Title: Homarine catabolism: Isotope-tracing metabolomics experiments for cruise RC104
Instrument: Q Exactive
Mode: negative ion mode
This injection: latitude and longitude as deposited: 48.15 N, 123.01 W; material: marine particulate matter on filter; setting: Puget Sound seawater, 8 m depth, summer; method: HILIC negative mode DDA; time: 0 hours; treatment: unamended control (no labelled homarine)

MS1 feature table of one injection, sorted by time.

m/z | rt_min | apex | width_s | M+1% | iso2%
161.0823 | 23.55 | 5.3e4 | 69 | - | -
63.9994 | 23.55 | 3.2e4 | 55 | - | -
106.0154 | 23.55 | 3.2e4 | 27 | - | -
161.0346 | 23.55 | 2.9e4 | 9 | - | -
163.0695 | 23.55 | 2.5e4 | 23 | - | -
183.0404 | 23.55 | 2.1e4 | 17 | - | -
215.0932 | 23.55 | 2.1e4 | 17 | - | -
123.7161 | 23.55 | 1.9e4 | 8 | - | -
80.0123 | 23.55 | 1.9e4 | 11 | - | -
117.0291 | 23.57 | 2.8e4 | 8 | - | -
118.0286 | 23.57 | 1.8e4 | 13 | - | -
256.0838 | 23.57 | 1.8e4 | 11 | - | -
198.0778 | 23.59 | 5.1e4 | 18 | - | -
155.0353 | 23.59 | 3.2e4 | 29 | - | -
204.0771 | 23.59 | 2.7e4 | 22 | - | -
242.0678 | 23.59 | 2.2e4 | 14 | - | -
191.0931 | 23.61 | 4.5e4 | 29 | - | -
117.0288 | 23.61 | 3.6e4 | 7 | - | -
148.0617 | 23.61 | 2.8e4 | 22 | - | -
108.0319 | 23.61 | 2.5e4 | 15 | - | -
184.0355 | 23.61 | 2.0e4 | 10 | - | -
179.0646 | 23.61 | 1.9e4 | 10 | - | -
204.0408 | 23.61 | 1.7e4 | 9 | - | -
94.9629 | 23.63 | 7.1e4 | 116 | - | -
180.9572 | 23.63 | 2.7e4 | 20 | - | -
124.0221 | 23.63 | 2.4e4 | 18 | - | -
173.0824 | 23.65 | 7.3e4 | 71 | - | -
134.0541 | 23.65 | 2.9e4 | 19 | - | -
82.0478 | 23.65 | 2.5e4 | 35 | - | -
61.0037 | 23.65 | 2.4e4 | 36 | - | -
121.0143 | 23.65 | 2.3e4 | 9 | - | -
80.0123 | 23.65 | 2.2e4 | 9 | - | -
125.0538 | 23.67 | 2.9e4 | 24 | - | -
181.0610 | 23.67 | 2.6e4 | 12 | - | -
120.0317 | 23.69 | 3.3e4 | 21 | - | -
112.0584 | 23.69 | 3.2e4 | 11 | - | -
162.0492 | 23.69 | 2.4e4 | 31 | - | -
160.0699 | 23.69 | 2.3e4 | 15 | - | -
192.0883 | 23.69 | 2.1e4 | 14 | - | -
186.0777 | 23.70 | 7.3e4 | 89 | - | -
184.0621 | 23.70 | 4.8e4 | 75 | - | -
176.0649 | 23.70 | 3.6e4 | 48 | - | -
107.0112 | 23.70 | 3.5e4 | 13 | - | -
146.0461 | 23.70 | 3.3e4 | 32 | - | -
110.0364 | 23.70 | 2.9e4 | 40 | - | -
126.0548 | 23.70 | 2.7e4 | 48 | - | -
92.9660 | 23.70 | 2.5e4 | 51 | - | -
159.0400 | 23.73 | 3.6e4 | 14 | - | -
61.0256 | 23.73 | 3.4e4 | 51 | - | -
182.0272 | 23.73 | 2.5e4 | 14 | - | -
61.0361 | 23.74 | 6.4e4 | 25 | - | -
211.2788 | 23.74 | 4.4e4 | 11 | - | -
212.1314 | 23.74 | 3.4e4 | 19 | - | -
212.8742 | 23.76 | 3.6e4 | 36 | - | -
231.0882 | 23.76 | 3.2e4 | 36 | - | -
227.0571 | 23.76 | 2.0e4 | 30 | - | -
117.0291 | 23.78 | 3.2e4 | 9 | - | -
108.0384 | 23.80 | 5.9e4 | 28 | - | -
106.0159 | 23.80 | 5.3e4 | 16 | - | -
128.0090 | 23.80 | 3.4e4 | 13 | - | -
80.0127 | 23.80 | 3.2e4 | 10 | - | -
202.0616 | 23.80 | 2.7e4 | 12 | - | -
214.9331 | 23.80 | 2.4e4 | 6 | - | -
151.0696 | 23.82 | 4.0e4 | 49 | - | -
194.0676 | 23.82 | 3.2e4 | 23 | - | -
134.0429 | 23.82 | 2.7e4 | 9 | - | -
174.0492 | 23.82 | 2.4e4 | 8 | - | -
151.0376 | 23.82 | 2.3e4 | 20 | - | -
135.9815 | 23.82 | 2.2e4 | 10 | - | -
106.0286 | 23.82 | 2.1e4 | 20 | - | -
61.9980 | 23.84 | 4.6e4 | 56 | - | -
246.0993 | 23.84 | 4.1e4 | 46 | - | -
143.0702 | 23.84 | 3.3e4 | 48 | - | -
228.0695 | 23.84 | 3.0e4 | 64 | - | -
158.0559 | 23.84 | 2.8e4 | 10 | - | -
271.0948 | 23.84 | 2.6e4 | 8 | - | -
176.0820 | 23.87 | 4.6e4 | 55 | - | -
211.0620 | 23.87 | 3.6e4 | 24 | - | -
201.0411 | 23.87 | 3.3e4 | 19 | - | -
105.0319 | 23.87 | 2.0e4 | 10 | - | -
89.9796 | 23.88 | 8.2e4 | 52 | - | -
172.0619 | 23.88 | 7.1e4 | 80 | - | -
95.0601 | 23.88 | 6.0e4 | 77 | - | -
117.0291 | 23.88 | 5.1e4 | 4 | - | -
158.0462 | 23.88 | 4.9e4 | 53 | - | -
215.0568 | 23.88 | 3.5e4 | 49 | - | -
211.0830 | 23.88 | 3.4e4 | 11 | - | -
115.0024 | 23.88 | 3.0e4 | 20 | - | -
222.0627 | 23.88 | 2.9e4 | 16 | - | -
234.0991 | 23.88 | 2.8e4 | 28 | - | -
157.0107 | 23.88 | 2.6e4 | 15 | - | -
171.0303 | 23.88 | 2.5e4 | 12 | - | -
61.0097 | 23.88 | 2.5e4 | 13 | - | -
210.0777 | 23.88 | 2.4e4 | 12 | - | -
106.0159 | 23.90 | 7.3e4 | 13 | - | -
164.9384 | 23.90 | 4.5e4 | 86 | - | -
228.0885 | 23.92 | 4.8e4 | 78 | - | -
124.0585 | 23.92 | 3.4e4 | 28 | - | -
208.9492 | 23.93 | 4.5e4 | 38 | - | -
264.0736 | 23.93 | 2.7e4 | 9 | - | -
